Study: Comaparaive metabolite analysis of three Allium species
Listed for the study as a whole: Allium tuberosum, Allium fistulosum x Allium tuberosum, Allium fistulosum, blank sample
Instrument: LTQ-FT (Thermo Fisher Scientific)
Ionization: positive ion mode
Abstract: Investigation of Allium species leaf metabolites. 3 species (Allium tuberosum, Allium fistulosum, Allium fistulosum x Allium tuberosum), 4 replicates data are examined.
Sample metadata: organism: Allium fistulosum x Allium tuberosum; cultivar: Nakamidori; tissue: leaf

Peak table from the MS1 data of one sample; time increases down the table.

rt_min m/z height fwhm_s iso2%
32.09 315.089 1.6e4 36 -
32.12 317.090 3.4e4 68 -
32.12 872.490 3.2e4 31 -
32.15 539.618 2.5e4 15 -
32.15 309.997 2.4e4 18 -
32.15 308.000 2.3e4 39 -
32.15 1124.682 1.5e4 13 -
32.19 359.747 2.4e4 15 -
32.22 204.051 6.7e4 21 -
32.22 376.042 4.5e4 15 -
32.22 872.290 2.9e4 21 -
32.22 962.295 2.7e4 12 -
32.25 610.294 3.7e4 228 -
32.25 1006.314 3.4e4 49 -
32.28 252.054 1.0e5 6 -
32.28 282.101 8.2e4 14 -
32.28 810.950 2.8e4 15 -
32.35 351.979 8.6e4 11 -
32.35 421.049 5.2e4 7 -
32.35 194.517 4.6e4 9 -
32.35 310.952 3.8e4 9 -
32.35 1006.061 3.7e4 9 -
32.38 142.097 3.8e4 26 -
32.38 819.301 3.0e4 9 -
32.44 249.206 3.4e4 19 -
32.47 163.025 4.2e4 11 -
32.47 242.074 3.8e4 44 -
32.50 142.098 3.7e4 15 -
32.50 269.811 3.0e4 30 -
32.50 359.750 2.1e4 32 -
32.53 224.012 1.1e5 13 -
32.56 315.096 3.3e4 53 -
32.56 347.085 2.6e4 22 -
32.56 610.304 1.9e4 48 -
32.59 343.295 6.9e4 9 -
32.59 578.311 2.2e4 33 -
32.59 394.344 1.6e4 12 -
32.59 611.167 1.6e4 27 -
32.62 316.092 6.8e4 125 -
32.62 558.920 3.2e4 20 -
32.65 314.269 1.1e5 7 -
32.65 242.074 4.0e4 22 -
32.65 283.104 1.7e4 37 -
32.68 223.064 5.1e4 46 -
32.68 539.617 2.6e4 30 -
32.68 1005.814 2.4e4 35 -
32.68 818.412 2.0e4 31 -
32.68 380.036 1.6e4 58 -
32.71 236.184 4.8e4 9 -
32.71 810.933 4.8e4 196 -
32.74 540.612 6.9e4 91 -
32.74 249.206 3.3e4 74 -
32.74 347.085 2.7e4 23 -
32.74 535.052 1.9e4 14 -
32.80 377.041 6.4e4 41 -
32.80 284.097 2.1e4 39 -
32.80 315.089 2.0e4 54 -
32.83 142.097 3.5e4 66 -
32.83 415.018 2.1e4 23 -
32.87 224.012 1.2e5 17 -
32.87 449.266 2.1e4 48 -
32.90 1123.676 1.8e4 52 -
32.94 962.043 3.2e4 12 -
32.94 269.814 1.9e4 24 -
32.94 242.077 1.7e4 8 -
32.97 211.028 1.0e5 8 -
32.97 554.176 1.7e4 46 -
33.00 351.979 6.1e4 11 -
33.00 252.054 5.8e4 13 -
33.00 376.032 2.9e4 123 -
33.00 872.491 1.7e4 9 -
33.03 540.947 5.5e4 104 -
33.03 609.240 2.0e4 26 -
33.03 628.195 1.7e4 68 -
33.06 580.218 5.4e4 11 -
33.06 1103.703 2.3e4 65 -
33.06 811.375 2.3e4 47 -
33.06 535.052 1.8e4 33 -
33.06 818.412 1.8e4 34 -
33.12 810.343 2.3e4 81 -
33.15 611.169 1.7e4 15 -
33.18 308.001 2.4e4 32 -
33.18 578.813 1.6e4 18 -
33.22 391.108 2.4e4 28 -
33.22 833.259 1.8e4 26 -
33.22 822.475 1.6e4 20 -
33.25 609.291 1.0e5 11 -
33.25 1005.814 3.1e4 13 -
33.25 1027.814 2.6e4 21 -
33.25 382.029 1.8e4 13 -
33.28 379.038 8.5e4 478 -
33.28 1028.343 6.6e4 66 -
33.28 390.111 3.0e4 96 -
33.28 541.281 2.7e4 28 -
33.31 223.064 5.5e4 32 -
33.31 242.074 4.5e4 51 -
33.31 376.042 4.3e4 29 -
33.31 877.350 2.5e4 7 -
33.31 833.057 2.3e4 11 -
33.31 1027.563 2.2e4 25 -
33.31 1026.402 2.0e4 16 -
33.31 283.104 1.9e4 18 -
33.31 316.289 1.9e4 7 -
33.34 962.545 2.3e4 11 -
33.37 224.012 1.1e5 22 -
33.37 223.064 4.0e4 14 -
33.37 215.849 1.6e4 7 -
33.40 1028.594 4.6e4 35 -
33.40 539.617 2.2e4 11 -
33.40 382.029 2.0e4 32 -
33.40 758.569 1.9e4 11 -
33.43 330.264 8.1e4 18 -
33.43 269.811 2.4e4 11 -
33.43 227.983 1.7e4 14 -
33.45 269.102 8.2e4 5 -
33.45 332.280 4.7e4 43 -
33.45 579.118 2.6e4 58 -
33.45 1028.124 1.5e4 12 -
33.48 537.149 3.0e4 61 -
33.48 1027.786 1.9e4 9 -
33.50 559.215 4.9e4 9 -
33.50 266.233 2.9e4 110 -
33.50 1017.061 2.0e4 16 -
33.53 1016.811 3.0e4 18 -
33.53 1355.080 2.8e4 18 -
33.55 236.184 5.8e4 34 -
33.55 810.934 4.2e4 26 -
33.57 1027.340 6.4e4 54 -
33.57 330.258 2.6e4 13 -
33.60 316.292 4.8e4 7 -
33.60 198.185 2.3e4 20 -
33.60 822.476 2.1e4 12 -
33.62 640.320 7.5e4 12 -
33.62 1030.541 2.9e4 13 -
33.62 1147.070 2.8e4 10 -
33.64 394.336 2.1e4 17 -
33.67 211.028 3.6e4 11 -
33.67 1027.815 3.5e4 9 -
33.67 810.882 3.4e4 30 -
33.67 351.979 3.1e4 11 -
33.67 1495.690 2.3e4 22 -
33.69 242.077 2.6e4 16 -
33.69 376.046 1.8e4 67 -
33.72 317.090 4.0e4 87 -
33.72 1060.308 3.9e4 20 -
33.72 1059.556 3.2e4 10 -
33.72 315.089 2.7e4 33 -
33.75 1394.433 2.5e4 16 -
33.75 1046.548 1.7e4 16 -
33.77 1046.578 1.1e5 19 -
33.77 848.247 9.8e4 18 -
33.77 848.047 8.8e4 16 -
33.77 847.846 4.0e4 13 -
33.77 541.281 2.5e4 31 -
33.77 811.374 1.7e4 22 -
33.80 1046.328 8.5e4 24 -
33.80 1047.079 6.0e4 18 -
33.83 609.291 1.2e5 29 -
33.83 848.448 7.4e4 19 -
33.83 223.064 5.8e4 21 -
33.83 848.648 5.7e4 18 -
33.83 1046.077 4.0e4 16 -
33.83 342.068 2.8e4 8 -
33.83 1394.712 2.6e4 15 -
33.83 1395.045 2.0e4 19 -
33.87 1060.057 5.0e4 20 -
33.87 264.090 4.8e4 19 -
33.87 848.849 2.6e4 16 -
33.87 833.261 2.3e4 10 -
33.87 1046.301 1.8e4 13 -
33.89 580.218 1.1e5 10 -
33.89 559.215 8.9e4 11 -
33.89 325.042 6.3e4 14 -
33.89 933.317 3.4e4 13 -
33.89 142.097 2.7e4 13 -
33.89 1060.557 2.6e4 11 -
33.89 818.914 2.0e4 11 -
33.92 640.319 9.0e4 7 -
33.92 1059.806 6.4e4 17 -
33.94 242.074 5.0e4 17 -
33.96 236.184 5.5e4 31 -
33.96 1123.680 3.5e4 12 -
33.96 1103.704 2.6e4 66 -
34.01 347.085 3.7e4 54 -
34.01 535.052 2.1e4 34 -
34.03 314.269 4.1e4 11 -
34.03 309.998 2.1e4 47 -
34.06 332.283 1.2e5 15 -
34.06 489.036 1.9e4 9 -
34.06 394.326 1.8e4 16 -
34.06 625.274 1.7e4 10 -
34.09 469.354 4.4e4 52 -
34.09 628.194 2.3e4 12 -
34.09 415.018 2.1e4 75 -
34.12 223.064 5.8e4 26 -
34.12 505.099 4.9e4 63 -
34.12 610.294 3.9e4 184 -
34.12 284.098 1.9e4 75 -
34.15 810.934 4.3e4 15 -
34.21 315.096 3.9e4 40 -
